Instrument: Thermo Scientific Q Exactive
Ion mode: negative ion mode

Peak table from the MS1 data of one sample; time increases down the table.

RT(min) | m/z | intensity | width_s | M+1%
2.62 | 171.831 | 6.7e4 | 9 | -
2.62 | 197.718 | 6.5e4 | 3 | -
2.62 | 250.048 | 6.2e4 | 5 | -
2.62 | 199.134 | 5.5e4 | 84 | -
2.62 | 418.326 | 5.2e4 | 27 | -
2.62 | 218.000 | 5.1e4 | 7 | -
2.62 | 130.992 | 5.0e4 | 7 | -
2.62 | 248.973 | 4.5e4 | 11 | -
2.62 | 211.036 | 3.9e4 | 11 | -
2.62 | 317.059 | 3.5e4 | 4 | -
2.62 | 162.906 | 3.0e4 | 8 | -
2.62 | 252.045 | 3.0e4 | 3 | -
2.62 | 246.913 | 2.9e4 | 4 | -
2.63 | 141.070 | 2.7e5 | 10 | -
2.63 | 171.832 | 1.1e5 | 6 | -
2.63 | 157.863 | 1.1e5 | 7 | -
2.63 | 152.884 | 8.5e4 | 9 | -
2.63 | 203.799 | 6.8e4 | 7 | -
2.63 | 72.993 | 5.6e4 | 60 | -
2.63 | 138.890 | 5.3e4 | 6 | -
2.63 | 199.895 | 4.0e4 | 7 | -
2.63 | 205.072 | 3.8e4 | 2 | -
2.63 | 242.042 | 3.7e4 | 16 | -
2.63 | 282.985 | 3.2e4 | 6 | -
2.64 | 126.905 | 2.7e5 | 6 | -
2.64 | 172.842 | 2.3e5 | 5 | -
2.64 | 140.964 | 2.0e5 | 3 | -
2.64 | 196.811 | 1.4e5 | 7 | -
2.64 | 156.866 | 9.3e4 | 7 | -
2.64 | 179.842 | 5.6e4 | 10 | -
2.64 | 77.015 | 4.8e4 | 40 | -
2.64 | 151.874 | 4.6e4 | 8 | -
2.64 | 210.842 | 4.4e4 | 9 | -
2.64 | 144.992 | 4.1e4 | 32 | -
2.64 | 219.855 | 3.9e4 | 8 | -
2.64 | 183.041 | 3.9e4 | 10 | -
2.64 | 329.923 | 3.1e4 | 6 | -
2.65 | 174.839 | 2.2e5 | 5 | -
2.65 | 199.714 | 3.8e4 | 6 | -
2.65 | 128.045 | 3.8e4 | 35 | -
2.65 | 162.020 | 3.4e4 | 32 | -
2.66 | 142.991 | 8.0e4 | 16 | -
2.66 | 266.804 | 5.4e4 | 8 | -
2.66 | 270.798 | 5.4e4 | 9 | -
2.66 | 177.845 | 5.1e4 | 10 | -
2.66 | 332.916 | 4.8e4 | 7 | -
2.66 | 221.852 | 3.7e4 | 10 | -
2.66 | 118.005 | 3.4e4 | 29 | -
2.66 | 208.845 | 3.3e4 | 8 | -
2.67 | 140.994 | 1.9e5 | 14 | -
2.67 | 159.103 | 5.3e4 | 39 | -
2.67 | 110.036 | 5.1e4 | 141 | -
2.67 | 228.026 | 4.4e4 | 19 | -
2.67 | 312.908 | 3.4e4 | 4 | -
2.68 | 140.963 | 2.8e5 | 8 | -
2.68 | 139.998 | 9.3e4 | 13 | -
2.68 | 83.001 | 7.6e4 | 11 | -
2.68 | 141.995 | 3.0e4 | 14 | -
2.68 | 255.197 | 2.8e4 | 6 | -
2.69 | 268.801 | 9.2e4 | 7 | -
2.69 | 173.118 | 3.4e4 | 34 | -
2.69 | 125.024 | 3.1e4 | 25 | -
2.70 | 121.944 | 1.2e5 | 16 | -
2.71 | 91.031 | 6.8e4 | 4 | -
2.71 | 189.858 | 6.6e4 | 11 | -
2.71 | 314.946 | 3.4e4 | 20 | -
2.72 | 157.037 | 2.6e5 | 9 | -
2.72 | 187.861 | 8.0e4 | 17 | -
2.72 | 95.050 | 2.9e4 | 24 | -
2.73 | 83.001 | 5.6e4 | 4 | -
2.73 | 170.082 | 2.9e4 | 21 | -
2.75 | 123.045 | 3.0e4 | 8 | -
2.76 | 185.118 | 8.8e4 | 195 | -
2.76 | 141.868 | 3.2e4 | 15 | -
2.77 | 155.010 | 5.8e4 | 7 | -
2.77 | 222.937 | 3.7e4 | 16 | -
2.77 | 157.994 | 3.1e4 | 24 | -
2.77 | 177.040 | 2.9e4 | 21 | -
2.78 | 157.087 | 2.3e5 | 183 | -
2.78 | 96.962 | 3.1e4 | 4 | -
2.79 | 182.921 | 3.8e4 | 16 | -
2.79 | 269.249 | 3.3e4 | 25 | -
2.80 | 91.031 | 1.5e5 | 7 | -
2.80 | 203.023 | 7.0e4 | 29 | -
2.80 | 115.021 | 6.4e4 | 12 | -
2.80 | 305.023 | 5.7e4 | 17 | -
2.80 | 127.997 | 5.7e4 | 31 | -
2.80 | 139.020 | 3.7e4 | 52 | -
2.81 | 162.042 | 6.2e4 | 7 | -
2.81 | 232.975 | 4.1e4 | 26 | -
2.81 | 120.988 | 3.5e4 | 11 | -
2.82 | 155.874 | 3.1e5 | 22 | -
2.82 | 127.001 | 2.3e5 | 26 | -
2.82 | 157.872 | 1.2e5 | 17 | -
2.82 | 269.212 | 6.7e4 | 181 | -
2.82 | 187.042 | 4.8e4 | 7 | -
2.82 | 171.027 | 3.9e4 | 11 | -
2.83 | 179.038 | 1.3e5 | 18 | -
2.83 | 133.031 | 8.0e4 | 10 | -
2.83 | 202.026 | 6.5e4 | 27 | -
2.83 | 130.059 | 5.1e4 | 60 | -
2.83 | 190.052 | 4.0e4 | 6 | -
2.83 | 328.984 | 3.2e4 | 13 | -
2.83 | 283.029 | 3.1e4 | 13 | -
2.84 | 174.992 | 7.0e4 | 27 | -
2.84 | 159.869 | 4.8e4 | 21 | -
2.84 | 202.029 | 3.5e4 | 26 | -
2.84 | 263.012 | 3.2e4 | 13 | -
2.85 | 136.862 | 1.5e5 | 33 | -
2.85 | 118.031 | 3.2e4 | 8 | -
2.86 | 157.871 | 7.1e4 | 14 | -
2.87 | 140.964 | 2.8e5 | 8 | -
2.87 | 137.991 | 4.2e4 | 20 | -
2.88 | 160.935 | 1.3e5 | 17 | -
2.88 | 219.077 | 7.2e4 | 17 | -
2.88 | 181.009 | 4.9e4 | 18 | -
2.88 | 163.077 | 2.8e4 | 27 | -
2.89 | 138.860 | 1.1e5 | 27 | -
2.89 | 164.042 | 7.1e4 | 17 | -
2.89 | 124.984 | 3.7e4 | 22 | -
2.90 | 182.922 | 5.5e4 | 13 | -
2.90 | 299.006 | 4.8e4 | 24 | -
2.90 | 307.095 | 3.2e4 | 11 | -
2.91 | 143.021 | 2.1e5 | 31 | -
2.91 | 138.988 | 1.6e5 | 20 | -
2.91 | 165.038 | 1.6e5 | 19 | -
2.91 | 103.025 | 4.8e4 | 19 | -
2.91 | 243.103 | 4.6e4 | 11 | -
2.91 | 168.013 | 3.8e4 | 16 | -
2.92 | 180.923 | 1.6e5 | 21 | -
2.92 | 222.030 | 5.2e4 | 16 | -
2.93 | 141.070 | 3.0e5 | 10 | -
2.93 | 179.038 | 1.4e5 | 5 | -
2.93 | 164.005 | 6.7e4 | 13 | -
2.93 | 246.981 | 6.6e4 | 15 | -
2.93 | 300.106 | 6.1e4 | 11 | -
2.93 | 158.989 | 5.6e4 | 32 | -
2.93 | 164.984 | 4.9e4 | 17 | -
2.93 | 130.041 | 4.4e4 | 6 | -
2.94 | 175.025 | 1.7e5 | 12 | -
2.94 | 253.031 | 1.2e5 | 23 | -
2.94 | 143.991 | 1.0e5 | 16 | -
2.94 | 328.078 | 4.3e4 | 6 | -
2.94 | 437.214 | 3.4e4 | 5 | -
2.95 | 246.075 | 3.1e5 | 8 | 13
2.95 | 146.082 | 1.7e5 | 11 | -
2.95 | 159.939 | 5.0e4 | 19 | -
2.95 | 204.970 | 4.7e4 | 17 | -
2.95 | 154.947 | 4.2e4 | 16 | -
2.95 | 219.101 | 2.9e4 | 10 | -
2.96 | 285.086 | 7.6e4 | 7 | -
2.96 | 118.066 | 4.2e4 | 9 | -
2.96 | 158.061 | 4.1e4 | 13 | -
2.96 | 249.049 | 4.0e4 | 6 | -
2.96 | 283.972 | 3.4e4 | 7 | -
2.96 | 105.046 | 3.2e4 | 25 | -
2.97 | 140.963 | 2.6e5 | 7 | -
2.97 | 177.077 | 8.9e4 | 20 | -
2.97 | 218.000 | 7.6e4 | 7 | -
2.97 | 216.088 | 4.6e4 | 22 | -
2.97 | 165.068 | 3.9e4 | 11 | -
2.97 | 113.989 | 3.1e4 | 30 | -
2.97 | 140.072 | 2.9e4 | 21 | -
2.98 | 162.056 | 1.3e5 | 9 | -
2.98 | 88.040 | 1.2e5 | 20 | -
2.98 | 151.026 | 1.0e5 | 8 | -
2.98 | 116.051 | 8.9e4 | 8 | -
2.98 | 295.050 | 5.7e4 | 8 | -
2.98 | 148.049 | 4.0e4 | 8 | -
2.98 | 157.077 | 4.0e4 | 17 | -
2.98 | 216.041 | 3.3e4 | 7 | -
2.98 | 349.187 | 3.2e4 | 11 | -
2.99 | 144.045 | 1.1e5 | 14 | -
2.99 | 133.051 | 5.5e4 | 33 | -
2.99 | 322.077 | 3.7e4 | 11 | -
2.99 | 72.009 | 3.0e4 | 19 | -
3.00 | 79.957 | 1.9e5 | 2 | -
3.00 | 234.976 | 8.8e4 | 30 | -
3.01 | 143.916 | 7.1e4 | 29 | -
3.01 | 83.050 | 3.6e4 | 11 | -
3.02 | 137.036 | 9.8e4 | 41 | -
3.02 | 181.966 | 9.5e4 | 5 | -
3.02 | 83.001 | 6.7e4 | 8 | -
3.02 | 165.056 | 5.4e4 | 38 | -
3.02 | 153.017 | 3.1e4 | 29 | -
3.02 | 287.150 | 2.9e4 | 15 | -
3.03 | 254.015 | 2.6e5 | 25 | -
3.03 | 141.071 | 1.9e5 | 4 | -
3.03 | 322.069 | 1.1e5 | 7 | -
3.03 | 229.144 | 4.0e4 | 17 | -
3.03 | 288.013 | 3.6e4 | 5 | -
3.03 | 191.092 | 3.4e4 | 23 | -
3.03 | 84.022 | 3.3e4 | 31 | -
3.03 | 227.129 | 3.3e4 | 27 | -
3.04 | 124.052 | 2.0e5 | 2 | -
3.04 | 130.135 | 1.5e5 | 2 | -
3.04 | 182.922 | 4.8e4 | 4 | -
3.04 | 103.957 | 4.4e4 | 21 | -
3.04 | 156.067 | 2.9e4 | 34 | -
3.04 | 311.975 | 2.9e4 | 4 | -
3.05 | 224.803 | 3.6e4 | 24 | -
3.06 | 114.020 | 7.9e4 | 143 | -
3.06 | 163.061 | 3.5e4 | 9 | -
3.06 | 74.024 | 1.3e5 | 41 | -
3.06 | 131.084 | 6.5e4 | 7 | -
3.06 | 331.176 | 3.6e4 | 28 | -
3.06 | 531.084 | 3.6e4 | 7 | -
3.06 | 123.946 | 2.8e4 | 2 | -
3.07 | 384.088 | 2.1e5 | 10 | -
3.07 | 237.208 | 1.4e5 | 6 | -
3.07 | 245.103 | 1.1e5 | 28 | -
3.07 | 191.020 | 8.5e4 | 34 | -
3.07 | 185.045 | 5.1e4 | 13 | -
3.07 | 497.172 | 4.7e4 | 4 | -
3.07 | 273.000 | 3.9e4 | 10 | -
3.07 | 139.051 | 3.4e4 | 14 | -
3.08 | 116.035 | 3.1e5 | 11 | -
3.08 | 319.094 | 1.6e5 | 13 | -
3.08 | 259.073 | 1.3e5 | 13 | -
3.08 | 201.113 | 1.0e5 | 12 | -
3.08 | 97.030 | 6.7e4 | 182 | -
3.08 | 229.108 | 6.6e4 | 14 | -
3.08 | 199.038 | 6.4e4 | 9 | -
3.08 | 215.104 | 6.0e4 | 8 | -
3.08 | 177.040 | 4.9e4 | 16 | -
3.08 | 418.000 | 4.2e4 | 10 | -
3.08 | 257.103 | 4.1e4 | 33 | -
3.08 | 76.012 | 3.4e4 | 42 | -
3.08 | 201.088 | 3.1e4 | 6 | -
3.08 | 391.197 | 3.0e4 | 47 | -
3.09 | 135.030 | 3.3e5 | 8 | -
3.09 | 181.014 | 1.3e5 | 6 | -
3.09 | 112.041 | 1.2e5 | 71 | -
3.09 | 238.091 | 8.7e4 | 5 | -
3.09 | 181.029 | 8.2e4 | 8 | -
3.09 | 102.020 | 7.6e4 | 38 | -
3.09 | 116.044 | 6.7e4 | 53 | -
3.09 | 279.094 | 6.0e4 | 5 | -
3.09 | 199.061 | 5.6e4 | 9 | -
3.09 | 223.064 | 5.2e4 | 12 | -
3.09 | 196.073 | 4.9e4 | 10 | -
3.09 | 215.129 | 4.6e4 | 16 | -
3.09 | 145.062 | 4.3e4 | 8 | -
3.09 | 215.067 | 4.3e4 | 5 | -
3.09 | 250.039 | 4.1e4 | 5 | -
3.09 | 132.030 | 4.1e4 | 5 | -
3.09 | 96.009 | 4.0e4 | 28 | -
3.09 | 227.092 | 3.7e4 | 22 | -
3.09 | 167.046 | 3.0e4 | 6 | -
3.10 | 125.007 | 3.0e5 | 7 | -
3.10 | 171.066 | 2.6e5 | 11 | -
3.10 | 337.044 | 2.1e5 | 6 | -
3.10 | 181.018 | 1.8e5 | 6 | -
3.10 | 144.030 | 1.6e5 | 13 | -
3.10 | 184.958 | 1.5e5 | 6 | -
3.10 | 105.019 | 1.4e5 | 10 | -
3.10 | 106.981 | 1.3e5 | 10 | -
3.10 | 263.113 | 1.3e5 | 5 | -
3.10 | 227.937 | 1.3e5 | 9 | -
3.10 | 113.025 | 1.2e5 | 71 | -
3.10 | 173.057 | 1.0e5 | 6 | -
3.10 | 360.071 | 1.0e5 | 6 | -
3.10 | 201.040 | 9.6e4 | 7 | -
3.10 | 200.020 | 9.4e4 | 5 | -
3.10 | 238.088 | 8.5e4 | 7 | -
3.10 | 278.070 | 8.5e4 | 7 | -
3.10 | 108.029 | 8.2e4 | 12 | -
3.10 | 147.030 | 8.0e4 | 43 | -
3.10 | 173.093 | 7.6e4 | 7 | -
3.10 | 250.068 | 6.9e4 | 7 | -
3.10 | 168.981 | 6.7e4 | 5 | -
3.10 | 81.953 | 6.3e4 | 6 | -
3.10 | 261.098 | 6.2e4 | 9 | -
3.10 | 180.981 | 5.5e4 | 6 | -
3.10 | 475.190 | 5.2e4 | 5 | -
3.10 | 262.003 | 4.8e4 | 5 | -
3.10 | 276.055 | 4.7e4 | 3 | -
3.10 | 239.023 | 4.7e4 | 5 | -
3.10 | 253.217 | 4.7e4 | 95 | -
3.10 | 156.030 | 4.6e4 | 6 | -
3.10 | 133.014 | 4.3e4 | 12 | -
3.10 | 230.103 | 4.1e4 | 9 | -
3.10 | 275.150 | 3.7e4 | 29 | -
3.10 | 158.072 | 3.4e4 | 56 | -
3.10 | 233.067 | 3.4e4 | 9 | -
3.10 | 138.056 | 3.3e4 | 5 | -
3.10 | 207.030 | 3.0e4 | 3 | -
3.10 | 164.000 | 2.9e4 | 10 | -
3.11 | 249.022 | 3.3e5 | 6 | -
3.11 | 143.071 | 3.2e5 | 194 | 10
3.11 | 71.013 | 2.7e5 | 14 | -
3.11 | 252.055 | 2.6e5 | 6 | -
3.11 | 96.960 | 2.3e5 | 9 | -
3.11 | 201.077 | 2.3e5 | 14 | -
3.11 | 219.087 | 2.2e5 | 8 | -
3.11 | 157.051 | 1.8e5 | 20 | -
3.11 | 350.109 | 1.6e5 | 8 | -
3.11 | 195.033 | 1.6e5 | 5 | -
3.11 | 154.966 | 1.5e5 | 6 | -
3.11 | 231.087 | 1.5e5 | 19 | -
3.11 | 217.108 | 1.2e5 | 9 | -
3.11 | 125.004 | 1.1e5 | 8 | -
3.11 | 349.081 | 1.1e5 | 8 | -
3.11 | 527.134 | 9.9e4 | 6 | -
3.11 | 215.056 | 9.2e4 | 7 | -
3.11 | 221.067 | 9.0e4 | 7 | -
3.11 | 203.056 | 8.8e4 | 13 | -
3.11 | 249.098 | 8.8e4 | 8 | -
3.11 | 143.035 | 8.5e4 | 30 | -
3.11 | 209.049 | 8.1e4 | 6 | -
3.11 | 149.045 | 7.5e4 | 5 | -
3.11 | 231.081 | 6.3e4 | 5 | -
3.11 | 182.997 | 6.1e4 | 8 | -
3.11 | 247.082 | 5.7e4 | 9 | -
3.11 | 247.119 | 5.5e4 | 16 | -
3.11 | 229.072 | 5.4e4 | 9 | -
3.11 | 299.092 | 5.4e4 | 4 | -
3.11 | 235.082 | 5.3e4 | 8 | -
3.11 | 319.140 | 4.9e4 | 6 | -
3.11 | 209.012 | 4.8e4 | 7 | -
3.11 | 273.098 | 4.8e4 | 9 | -
3.11 | 261.134 | 4.7e4 | 22 | -
3.11 | 127.051 | 4.5e4 | 16 | -
3.11 | 287.114 | 4.3e4 | 10 | -
3.11 | 126.020 | 4.2e4 | 13 | -
3.11 | 287.034 | 4.2e4 | 5 | -
3.11 | 200.986 | 4.0e4 | 5 | -
3.11 | 206.049 | 3.9e4 | 5 | -
3.11 | 157.014 | 3.8e4 | 6 | -
3.11 | 266.081 | 3.7e4 | 4 | -
3.11 | 137.987 | 3.6e4 | 7 | -
3.11 | 111.947 | 3.4e4 | 5 | -
3.11 | 155.046 | 3.4e4 | 5 | -
3.11 | 170.046 | 3.2e4 | 5 | -
3.12 | 238.039 | 2.4e5 | 6 | -
3.12 | 265.083 | 2.2e5 | 6 | -
3.12 | 99.006 | 2.1e5 | 18 | -
3.12 | 173.045 | 2.0e5 | 28 | -
3.12 | 203.092 | 1.4e5 | 13 | -
3.12 | 127.077 | 1.2e5 | 9 | -
3.12 | 150.023 | 1.2e5 | 8 | -
3.12 | 217.072 | 1.2e5 | 8 | -
3.12 | 213.077 | 8.5e4 | 29 | -
3.12 | 207.956 | 7.9e4 | 6 | -
3.12 | 179.056 | 7.7e4 | 9 | -
3.12 | 172.025 | 6.6e4 | 6 | -
3.12 | 144.067 | 5.9e4 | 61 | -
3.12 | 182.046 | 5.6e4 | 7 | -
3.12 | 303.108 | 3.7e4 | 3 | -
3.13 | 189.077 | 2.1e5 | 9 | -
3.13 | 167.002 | 9.2e4 | 7 | -
3.13 | 236.973 | 8.1e4 | 9 | -
3.13 | 259.082 | 4.3e4 | 8 | -
3.13 | 245.066 | 4.1e4 | 6 | -
3.13 | 113.036 | 3.7e4 | 26 | -
3.13 | 141.092 | 3.6e4 | 73 | -
3.13 | 197.082 | 3.4e4 | 91 | -
3.13 | 287.150 | 3.2e4 | 4 | -
3.14 | 144.958 | 3.1e5 | 9 | -
3.14 | 96.046 | 2.3e5 | 8 | -
3.14 | 136.892 | 2.1e5 | 11 | -
3.14 | 100.992 | 8.0e4 | 10 | -
3.14 | 211.028 | 5.3e4 | 7 | -
3.14 | 231.124 | 4.5e4 | 18 | -
3.14 | 125.036 | 4.0e4 | 31 | -
3.14 | 243.087 | 3.7e4 | 8 | -
3.14 | 171.030 | 3.3e4 | 4 | -
3.15 | 210.008 | 7.0e4 | 6 | -
3.15 | 191.056 | 6.8e4 | 18 | -
3.15 | 166.018 | 6.0e4 | 8 | -
3.15 | 148.024 | 4.9e4 | 6 | -
3.15 | 160.070 | 4.8e4 | 12 | -
3.15 | 349.038 | 4.4e4 | 5 | -
3.15 | 113.989 | 3.6e4 | 28 | -
3.15 | 163.076 | 3.4e4 | 45 | -
3.15 | 96.977 | 3.2e4 | 39 | -
3.16 | 184.025 | 2.0e5 | 9 | -
3.16 | 281.248 | 1.1e5 | 111 | -
3.16 | 183.103 | 1.0e5 | 193 | -
3.16 | 182.009 | 9.7e4 | 13 | -
3.16 | 80.965 | 8.2e4 | 8 | -
3.16 | 83.001 | 6.1e4 | 25 | -
3.16 | 194.997 | 5.3e4 | 6 | -
3.16 | 95.980 | 5.1e4 | 30 | -
3.16 | 371.020 | 5.0e4 | 8 | -
3.16 | 225.023 | 4.6e4 | 2 | -
3.16 | 252.018 | 3.6e4 | 8 | -
3.17 | 158.009 | 1.8e5 | 9 | -
3.17 | 100.040 | 9.0e4 | 15 | -
3.17 | 246.005 | 7.5e4 | 9 | -
3.17 | 86.025 | 5.9e4 | 19 | -
3.17 | 244.939 | 4.8e4 | 8 | -
3.18 | 175.061 | 2.7e5 | 16 | -
3.18 | 132.094 | 1.0e5 | 32 | -
3.18 | 135.895 | 8.3e4 | 6 | -
3.18 | 141.056 | 8.0e4 | 182 | -
3.18 | 76.970 | 5.7e4 | 27 | -
3.18 | 271.228 | 4.8e4 | 67 | -
3.18 | 220.028 | 4.7e4 | 9 | -
3.18 | 250.145 | 4.5e4 | 80 | -
